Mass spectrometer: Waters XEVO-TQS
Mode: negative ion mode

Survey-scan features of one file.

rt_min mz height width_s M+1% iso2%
1.67 169.030 5.8e7 53 - -
1.67 169.158 5.0e7 55 - -
1.70 168.966 6.0e7 53 - -
1.70 169.094 5.4e7 53 - -
1.70 169.222 5.2e7 37 - -
1.73 168.518 4.2e7 55 - -
1.73 169.287 3.8e7 53 - -
1.73 169.351 2.3e7 37 - -
1.77 168.646 5.0e7 55 - -
1.77 168.582 4.9e7 55 - -
1.77 168.710 4.8e7 57 - -
1.77 168.454 3.6e7 55 - -
1.80 168.774 6.0e7 55 - -
1.80 168.838 5.9e7 55 - -
1.80 168.902 5.4e7 57 - -
2.82 218.786 3.0e7 16 - -
2.82 196.950 2.7e7 16 - -
2.82 218.658 2.5e7 16 - -
2.85 219.042 3.4e7 16 - -
2.85 218.914 3.2e7 16 - -
2.85 196.822 3.2e7 20 - -
2.85 219.106 3.2e7 16 - -
2.85 219.170 3.1e7 16 - -
2.85 218.978 3.1e7 18 - -
2.85 197.014 3.1e7 18 - -
2.85 218.722 3.0e7 16 - -
2.85 219.234 2.9e7 16 - -
2.85 218.850 2.9e7 16 - -
2.85 196.758 2.9e7 16 - -
2.85 196.886 2.8e7 16 - -
2.85 197.078 2.7e7 18 - -
2.85 196.694 2.6e7 14 - -
2.85 196.566 2.5e7 14 - -
2.85 219.298 2.5e7 16 - -
2.85 197.142 2.4e7 18 - -
2.85 197.206 2.4e7 18 - -
2.85 218.594 2.2e7 16 - -
2.85 197.270 2.2e7 16 - -
2.85 196.630 2.1e7 18 - -
2.85 218.530 1.8e7 16 - -
